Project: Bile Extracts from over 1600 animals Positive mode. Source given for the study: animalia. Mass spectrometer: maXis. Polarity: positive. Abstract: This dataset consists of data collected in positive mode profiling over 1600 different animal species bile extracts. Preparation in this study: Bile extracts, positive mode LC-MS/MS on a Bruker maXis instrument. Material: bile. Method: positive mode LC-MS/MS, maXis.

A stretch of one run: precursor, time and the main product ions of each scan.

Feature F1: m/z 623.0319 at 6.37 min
m/z | Abund
393.968 | 250
413.977 | 198
415.968 | 165
455.988 | 238
475.993 | 224
477.990 | 322
540.007 | 969
541.007 | 110
558.014 | 379
623.034 | 999

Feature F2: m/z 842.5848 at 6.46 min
m/z | Abund
104.111 | 254
184.073 | 236
341.298 | 123
487.240 | 324
487.283 | 917
488.279 | 271
546.351 | 999
547.343 | 140
548.294 | 107
548.382 | 80

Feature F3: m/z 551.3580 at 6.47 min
m/z | Abund
139.081 | 42
184.075 | 212
194.977 | 54
195.006 | 45
208.004 | 54
341.307 | 83
443.250 | 67
461.263 | 103
462.267 | 66
551.357 | 999

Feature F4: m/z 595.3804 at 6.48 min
m/z | Abund
149.125 | 53
184.075 | 144
198.976 | 46
202.087 | 54
203.133 | 92
216.984 | 44
255.174 | 44
274.184 | 45
291.180 | 59
595.384 | 999

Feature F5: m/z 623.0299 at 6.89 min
m/z | Abund
323.193 | 263
341.179 | 191
347.196 | 309
393.971 | 251
455.983 | 244
475.997 | 334
477.987 | 380
540.004 | 999
558.020 | 379
623.032 | 754

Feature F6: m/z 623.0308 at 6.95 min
m/z | Abund
331.954 | 137
393.967 | 209
413.979 | 150
415.974 | 171
455.988 | 183
475.992 | 270
477.989 | 425
540.004 | 999
558.017 | 328
623.030 | 932

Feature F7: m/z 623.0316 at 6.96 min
m/z | Abund
331.956 | 151
393.966 | 209
413.969 | 155
455.991 | 224
475.995 | 315
477.988 | 332
540.005 | 958
541.014 | 140
558.024 | 373
623.033 | 999

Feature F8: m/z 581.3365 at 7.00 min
m/z | Abund
123.121 | 305
225.109 | 999
347.223 | 420
365.228 | 705
366.224 | 130
394.220 | 280
412.229 | 337
487.336 | 364
534.342 | 322
581.340 | 238

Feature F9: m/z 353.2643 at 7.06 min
m/z | Abund
95.092 | 90
98.989 | 102
125.002 | 116
133.072 | 105
184.074 | 999
185.078 | 161
264.208 | 112
264.270 | 923
265.277 | 180
353.269 | 185

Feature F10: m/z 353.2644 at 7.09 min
m/z | Abund
95.094 | 62
125.000 | 163
149.016 | 100
184.075 | 999
185.078 | 89
199.029 | 68
264.267 | 640
265.261 | 98
265.284 | 157
331.215 | 96

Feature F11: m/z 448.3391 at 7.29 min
m/z | Abund
109.071 | 57
119.055 | 127
120.085 | 53
123.050 | 148
136.078 | 999
137.081 | 118
147.048 | 117
165.055 | 699
166.067 | 87
182.085 | 448

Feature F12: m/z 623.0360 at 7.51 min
m/z | Abund
331.951 | 112
393.969 | 236
413.977 | 178
415.972 | 156
455.985 | 201
475.991 | 197
477.991 | 316
540.005 | 999
558.013 | 334
623.029 | 877
